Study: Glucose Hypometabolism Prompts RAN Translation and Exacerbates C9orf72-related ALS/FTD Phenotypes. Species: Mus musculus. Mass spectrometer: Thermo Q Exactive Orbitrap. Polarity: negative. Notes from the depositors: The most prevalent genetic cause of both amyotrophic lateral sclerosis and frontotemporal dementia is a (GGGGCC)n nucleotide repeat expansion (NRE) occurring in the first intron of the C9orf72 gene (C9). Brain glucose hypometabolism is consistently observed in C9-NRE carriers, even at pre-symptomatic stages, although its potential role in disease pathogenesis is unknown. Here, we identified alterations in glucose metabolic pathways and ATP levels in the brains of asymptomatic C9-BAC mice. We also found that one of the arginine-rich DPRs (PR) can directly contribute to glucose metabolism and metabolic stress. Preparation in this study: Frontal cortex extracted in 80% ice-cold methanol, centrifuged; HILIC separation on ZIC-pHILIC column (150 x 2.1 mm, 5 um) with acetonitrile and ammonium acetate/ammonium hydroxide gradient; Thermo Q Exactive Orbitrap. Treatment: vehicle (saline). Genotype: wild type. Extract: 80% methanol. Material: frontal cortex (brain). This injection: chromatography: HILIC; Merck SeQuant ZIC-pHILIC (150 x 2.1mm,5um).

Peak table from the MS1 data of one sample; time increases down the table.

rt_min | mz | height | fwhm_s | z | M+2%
7.00 | 151.007 | 4.3e4 | 12 | - | -
7.00 | 267.186 | 3.9e4 | 13 | - | -
7.00 | 119.039 | 3.7e4 | 221 | - | -
7.00 | 422.200 | 3.5e4 | 11 | - | -
7.00 | 447.053 | 2.6e4 | 20 | - | -
7.00 | 115.999 | 2.2e4 | 11 | - | -
7.02 | 847.198 | 7.2e4 | 11 | 1 | -
7.02 | 125.900 | 4.6e4 | 15 | - | -
7.02 | 128.040 | 3.7e4 | 241 | - | -
7.04 | 254.080 | 2.3e5 | 10 | 1 | 31
7.04 | 639.139 | 7.7e4 | 13 | - | -
7.04 | 175.061 | 7.3e4 | 25 | - | -
7.04 | 825.216 | 7.2e4 | 9 | 1 | -
7.04 | 803.234 | 6.3e4 | 9 | 1 | -
7.04 | 508.165 | 6.0e4 | 9 | - | -
7.04 | 754.264 | 2.8e4 | 7 | - | -
7.04 | 493.173 | 2.5e4 | 10 | - | -
7.04 | 137.060 | 2.2e4 | 10 | - | -
7.06 | 557.135 | 3.1e5 | 12 | 1 | -
7.06 | 330.069 | 2.7e5 | 12 | 1 | -
7.06 | 409.146 | 1.7e5 | 12 | 1 | -
7.06 | 268.070 | 1.6e5 | 13 | - | -
7.06 | 445.199 | 8.2e4 | 10 | 1 | -
7.06 | 321.080 | 7.9e4 | 16 | - | -
7.06 | 300.106 | 7.2e4 | 13 | - | -
7.06 | 365.050 | 6.7e4 | 17 | - | -
7.06 | 379.056 | 5.0e4 | 9 | - | -
7.06 | 330.085 | 4.6e4 | 9 | - | -
7.06 | 219.101 | 4.6e4 | 12 | - | -
7.06 | 478.161 | 4.1e4 | 15 | - | -
7.06 | 185.012 | 3.7e4 | 11 | - | -
7.06 | 399.058 | 3.5e4 | 12 | - | -
7.06 | 573.109 | 3.4e4 | 11 | - | -
7.08 | 71.025 | 3.0e5 | 5 | - | -
7.08 | 400.054 | 1.4e5 | 12 | 1 | -
7.08 | 667.218 | 1.3e5 | 7 | 1 | -
7.08 | 133.050 | 1.1e5 | 10 | - | -
7.08 | 494.169 | 1.0e5 | 11 | 1 | -
7.08 | 267.088 | 9.4e4 | 15 | - | -
7.08 | 303.002 | 6.0e4 | 15 | - | -
